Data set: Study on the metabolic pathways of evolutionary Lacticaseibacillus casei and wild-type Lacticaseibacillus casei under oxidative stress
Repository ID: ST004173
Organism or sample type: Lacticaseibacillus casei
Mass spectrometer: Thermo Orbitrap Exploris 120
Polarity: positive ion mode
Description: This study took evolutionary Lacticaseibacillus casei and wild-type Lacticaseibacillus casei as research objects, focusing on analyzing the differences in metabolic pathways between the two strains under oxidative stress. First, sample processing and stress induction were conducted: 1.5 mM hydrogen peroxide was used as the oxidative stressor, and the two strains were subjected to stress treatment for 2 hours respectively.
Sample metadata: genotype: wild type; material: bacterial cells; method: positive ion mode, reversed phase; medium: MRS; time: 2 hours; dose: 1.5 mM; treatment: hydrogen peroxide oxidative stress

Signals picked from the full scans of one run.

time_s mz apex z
236 811.4958 1.0e7 2
236 529.9818 8.2e6 3
236 686.4260 7.2e6 2
236 547.0084 5.6e6 3
236 604.6974 3.8e6 -
236 802.9822 3.5e6 2
236 643.4085 2.9e6 2
236 541.3331 2.4e6 3
236 218.2115 2.1e6 -
236 624.7134 1.9e6 3
236 814.4753 1.9e6 -
236 548.6603 1.9e6 -
236 441.2231 1.8e6 -
237 833.5091 7.1e6 2
237 544.6572 6.6e6 3
237 630.3900 5.9e6 3
237 691.4116 4.9e6 2
237 645.0643 4.2e6 3
237 628.0379 3.9e6 -
237 659.7403 3.0e6 3
237 665.4174 2.8e6 -
237 824.9955 2.7e6 2
237 642.7132 2.5e6 3
237 628.7069 2.1e6 -
237 556.0082 2.1e6 3
237 560.0013 2.1e6 -
237 639.3894 2.0e6 3
237 708.4385 7.3e6 2
237 561.6837 6.0e6 3
237 730.9534 4.5e6 2
237 816.4832 3.5e6 2
237 648.3890 2.6e6 1
237 673.4135 2.3e6 -
237 671.4137 8.6e6 -
237 855.5219 4.7e6 2
237 559.6672 4.5e6 -
237 713.4251 4.0e6 2
237 565.0084 2.8e6 3
237 550.3333 2.7e6 3
237 356.2182 2.2e6 -
237 628.8850 2.1e6 -
237 695.4263 2.1e6 -
238 336.2101 5.0e6 2
238 576.3594 4.8e6 3
238 612.3554 2.1e6 2
238 730.4518 6.6e6 1
238 591.0347 4.0e6 3
238 574.0080 3.2e6 -
238 877.5352 2.6e6 2
238 721.9301 2.3e6 2
238 674.4168 2.2e6 3
238 735.4385 2.1e6 2
238 743.9445 1.9e6 2
238 739.4528 1.9e6 -
238 752.4645 6.4e6 2
238 605.7101 3.2e6 3
238 588.6834 2.0e6 3
238 717.4388 1.9e6 1
238 899.5475 1.8e6 2
238 774.4777 4.3e6 2
238 757.4521 1.9e6 2
239 102.0338 2.4e6 -
239 620.7201 2.1e6 -
239 635.3922 3.0e6 2
239 796.4904 2.9e6 2
239 501.7867 2.2e6 2
240 88.0757 5.1e6 -
241 526.2713 2.4e6 2
243 798.3926 2.2e6 1
243 163.1329 1.1e7 1
243 185.1148 2.9e6 1
243 107.0703 2.5e6 -
245 146.0601 2.1e6 -
245 300.1447 2.3e6 1
246 643.8478 3.6e6 2
247 747.3723 1.9e6 1
248 90.5069 4.9e6 -
250 91.5047 2.2e6 -
250 90.5069 5.3e6 -
250 81.5206 2.7e6 -
250 227.1754 2.4e6 -
251 183.0781 3.3e6 1
251 83.0604 3.0e6 -
254 329.2549 2.5e6 1
254 171.1492 2.0e6 1
256 90.5069 6.4e6 -
256 224.1281 3.8e6 -
257 118.0863 8.5e6 -
257 102.0338 2.5e6 -
258 90.5070 6.5e6 -
258 83.0604 2.8e6 -
259 136.0757 3.0e6 1
259 83.0604 2.9e6 -
260 309.0870 2.9e6 1
261 262.2376 4.8e6 1
261 91.5046 2.9e6 -
262 112.0179 1.3e7 -
262 102.0338 2.5e6 -
262 118.0863 8.6e6 -
263 269.1359 4.9e6 1
263 91.5046 3.2e6 -
263 247.1540 2.6e6 1
263 245.0808 2.1e6 1
263 90.5069 8.5e6 -
263 132.1019 3.4e6 -
264 136.0757 5.6e6 1
264 91.5047 3.2e6 -
264 83.0604 2.8e6 -
265 90.5069 8.5e6 -
265 88.0757 4.4e6 -
265 91.5047 3.3e6 -
265 102.0338 2.4e6 -
266 81.5206 2.5e6 -
267 83.0604 3.0e6 -
268 90.5069 9.2e6 -
268 226.1801 6.4e6 1
268 244.1907 6.3e6 1
269 173.1649 2.6e6 1
269 102.0338 2.5e6 -
269 90.5069 9.2e6 -
269 91.5046 3.8e6 -
269 295.2268 2.5e6 1
271 83.0605 2.5e6 -
273 357.2861 4.1e6 1
273 102.0338 2.3e6 -
274 90.5069 1.0e7 -
274 102.0339 2.1e6 -
275 318.3003 3.6e6 1
276 943.5267 5.7e6 1
277 90.5069 1.1e7 -
277 83.0604 3.0e6 -
277 102.0338 1.9e6 -
278 100.5099 1.8e6 -
278 91.5046 5.2e6 -
278 163.0389 7.7e6 1
278 195.0651 2.6e6 1
278 255.0764 3.3e6 1
279 378.3214 1.0e7 -
279 110.0200 2.7e6 -
279 81.5206 2.3e6 -
279 90.5069 1.2e7 -
279 422.3476 5.2e6 1
280 132.1019 3.9e6 -
280 102.0338 2.4e6 -
280 90.0550 1.8e6 -
280 113.0167 3.7e6 -
280 132.5312 2.2e6 -
280 232.1331 7.2e6 -
280 379.3248 2.4e6 1
280 83.0604 3.8e6 -
280 406.3527 3.7e6 1
280 101.0709 2.2e6 1
281 362.3265 9.6e6 1
281 88.0757 5.0e6 -
282 913.5155 2.4e6 1
282 90.5069 1.3e7 -
282 91.5046 5.3e6 -
282 113.0167 4.4e6 -
282 83.0604 3.6e6 -
282 110.0201 2.6e6 -
282 112.5199 2.1e6 -
282 288.2551 5.6e6 1
282 89.5067 2.3e6 -
283 111.5218 5.9e6 -
283 190.1226 8.5e6 1
283 81.5206 2.2e6 -
283 272.2583 2.8e6 1
284 90.5069 1.4e7 -
284 99.5122 5.7e6 -
284 91.5046 5.1e6 -
285 332.3157 4.3e6 1
285 89.5067 2.6e6 -
285 100.5099 2.4e6 -
285 112.5199 2.3e6 -
285 184.9855 6.5e6 1
285 83.0604 4.2e6 1
285 199.1804 2.1e6 1
285 90.0549 2.0e6 -
286 373.2737 2.0e6 1
287 149.0233 4.6e6 1
287 223.0964 5.4e6 1
287 112.5198 1.9e6 -
288 238.1258 2.4e6 1
288 228.1957 4.7e6 1
288 288.3061 4.6e6 1
288 288.3107 4.3e6 -
289 131.5335 7.1e6 -
289 332.3159 1.2e7 1
289 286.2740 3.9e6 1
290 131.5335 6.3e6 -
290 112.5199 2.3e6 -
291 90.5069 1.4e7 -
291 385.3174 3.6e6 1
291 83.0604 3.4e6 -
291 279.0933 2.7e6 1
291 91.5046 5.6e6 -
293 198.1852 7.9e6 1
293 286.2740 1.1e7 1
293 100.5099 2.0e6 -
293 258.2791 2.0e6 1
